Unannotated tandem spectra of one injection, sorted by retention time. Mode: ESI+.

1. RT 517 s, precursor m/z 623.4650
<peaks>
95.0834 2
145.0272 1
145.1024 1
163.1428 2
171.1189 2
185.9486 1
187.1336 1
211.1345 2
223.1623 2
234.2316 1
236.2501 2
250.2527 1
264.2745 1
284.8085 1
288.9528 2
295.1492 2
298.2382 2
341.2106 34
342.2108 7
360.2000 1
364.2798 1
407.2025 1
447.3098 2
524.5118 1
604.5983 2
605.4709 1
621.6141 2
623.4654 100
</peaks>

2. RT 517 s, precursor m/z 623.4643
<peaks>
83.0843 2
91.0504 1
97.1014 2
112.1184 1
123.1131 1
146.1034 1
161.1319 1
167.9983 2
171.0400 1
219.1374 2
236.2366 1
253.2701 1
255.1204 1
264.2704 1
323.2547 1
341.2096 26
342.2128 8
343.1372 1
379.1777 1
385.1900 1
419.3893 1
491.4074 1
519.6291 1
532.4388 1
605.6497 2
617.1330 2
621.4274 1
623.4647 100
</peaks>

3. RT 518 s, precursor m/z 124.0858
<peaks>
84.0423 5
112.0328 4
124.0865 100
</peaks>

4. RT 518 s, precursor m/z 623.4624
<peaks>
118.0927 3
123.0406 4
133.1020 3
149.1334 4
173.1001 4
187.0184 3
211.1333 3
221.2025 3
221.2182 4
222.0996 3
245.1432 3
247.9275 5
250.9158 3
264.2215 4
264.2671 3
267.2003 4
270.1544 3
341.2099 26
342.2068 6
346.2321 3
388.2977 3
399.2925 3
417.2776 3
477.3816 4
552.3998 4
574.6028 3
601.5024 3
623.4646 100
</peaks>

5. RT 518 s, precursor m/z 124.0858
<peaks>
83.0681 7
124.0857 100
</peaks>

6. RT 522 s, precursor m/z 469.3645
<peaks>
80.0549 4
91.0550 4
95.0939 5
125.0944 5
126.0187 6
162.0492 4
181.0815 4
239.1052 3
283.1559 4
427.3805 5
433.2622 5
455.3851 3
466.4247 3
467.4442 3
469.3595 100
</peaks>

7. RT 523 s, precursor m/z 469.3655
<peaks>
91.0517 7
109.0627 8
109.9975 5
111.1200 8
130.0586 5
161.1432 7
163.0745 5
169.0844 6
173.0988 10
177.0969 8
237.1078 5
271.1171 6
273.2633 5
283.0614 8
310.7140 6
313.2614 3
338.2493 4
352.0912 8
393.7029 4
425.3913 5
463.0457 4
466.2346 6
467.2967 10
467.7160 4
469.3643 100
</peaks>

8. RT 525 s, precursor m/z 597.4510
<peaks>
87.9772 3
113.0467 3
121.0637 4
123.0806 4
135.1187 3
147.1100 4
164.0946 6
165.0765 3
177.0525 4
177.1633 4
208.1026 4
279.2298 4
290.2827 4
294.2387 3
312.3219 4
317.2078 10
318.2127 7
319.2291 7
335.2556 3
354.0717 3
408.2503 3
498.3616 3
581.1649 3
594.2804 3
594.4794 8
594.5826 4
595.4528 4
597.4501 100
</peaks>

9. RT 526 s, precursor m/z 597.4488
<peaks>
85.0644 1
98.0781 1
117.0813 1
123.0396 1
137.0915 1
153.0685 1
164.0917 2
165.0995 1
202.1192 1
251.1768 1
267.1173 1
280.1956 1
286.2207 1
301.1508 1
311.2987 1
317.2066 12
318.2113 3
320.2858 1
328.3188 1
376.2662 1
385.3549 1
429.3304 2
522.3478 1
594.5102 2
594.5458 1
595.4336 2
595.5010 1
597.4481 100
</peaks>

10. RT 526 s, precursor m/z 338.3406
<peaks>
95.0684 67
97.0636 76
105.0663 100
109.0995 70
110.0977 45
121.0977 45
140.1370 67
161.1331 58
211.1197 61
237.1102 73
266.2842 70
280.3016 33
296.3362 55
310.3400 76
320.3360 79
336.2628 58
336.3163 52
</peaks>

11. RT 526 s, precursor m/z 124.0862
<peaks>
97.0372 3
124.0862 100
</peaks>

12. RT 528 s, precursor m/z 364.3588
<peaks>
81.0672 6
111.1190 6
126.1229 8
153.0671 4
207.1329 5
225.1147 6
252.1342 4
287.1537 4
319.1777 5
344.1355 3
364.3560 100
</peaks>

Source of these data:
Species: Homo sapiens
MS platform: maXis
Clinical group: healthy
Material: feces
Extract: methanol-water (1:1)
Method: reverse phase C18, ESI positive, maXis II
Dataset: twin study
Keywords: fecal, NAFLD, twins
